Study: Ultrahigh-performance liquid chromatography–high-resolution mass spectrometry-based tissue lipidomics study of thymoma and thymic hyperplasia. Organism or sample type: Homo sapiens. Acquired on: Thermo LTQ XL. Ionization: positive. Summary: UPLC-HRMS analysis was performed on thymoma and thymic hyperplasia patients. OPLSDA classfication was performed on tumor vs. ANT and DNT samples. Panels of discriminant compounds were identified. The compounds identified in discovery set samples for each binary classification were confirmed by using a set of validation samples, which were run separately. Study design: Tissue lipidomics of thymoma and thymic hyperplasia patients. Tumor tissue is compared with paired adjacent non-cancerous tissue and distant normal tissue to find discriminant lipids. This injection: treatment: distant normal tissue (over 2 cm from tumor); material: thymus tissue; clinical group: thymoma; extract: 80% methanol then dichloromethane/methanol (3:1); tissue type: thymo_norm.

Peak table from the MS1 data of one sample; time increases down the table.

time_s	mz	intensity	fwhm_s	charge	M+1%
745	754.571	2.9e3	21	-	-
749	100.111	2.4e4	270	-	-
749	194.117	7.9e3	124	-	-
749	196.758	5.6e3	19	-	-
749	146.117	3.8e3	129	-	-
751	196.761	6.1e3	6	-	-
751	260.222	3.9e3	11	-	-
751	720.550	2.9e3	19	-	-
751	265.195	2.9e3	77	-	-
752	620.595	4.8e4	18	1	32
753	117.138	6.8e4	74	-	-
753	198.645	3.8e3	16	-	-
755	680.581	2.9e3	6	-	-
756	103.122	4.4e4	168	-	-
756	100.075	6.8e3	31	-	-
757	194.060	3.3e3	16	-	-
759	610.622	1.0e4	18	1	42
759	565.564	6.0e3	14	1	38
759	196.755	5.9e3	4	-	-
760	749.575	4.8e3	18	-	-
760	198.650	3.7e3	11	-	-
762	772.581	5.6e3	39	-	-
762	746.592	3.4e3	15	-	-
763	171.149	4.9e4	941	-	-
763	173.201	4.0e3	29	-	-
766	773.585	3.2e3	37	-	-
767	768.547	6.8e3	17	1	54
767	605.519	3.4e3	28	-	-
769	198.652	3.6e3	14	-	-
770	109.075	7.7e3	101	-	-
770	114.091	6.9e3	147	-	-
771	102.129	5.5e3	7	-	-
771	756.631	3.2e3	19	1	52
772	196.759	6.2e3	39	-	-
773	581.595	3.2e3	20	1	48
773	149.128	3.1e3	35	-	-
774	141.138	3.1e3	39	-	-
776	196.757	5.0e3	9	-	-
777	324.216	4.3e4	139	-	-
779	151.096	1.1e4	81	-	-
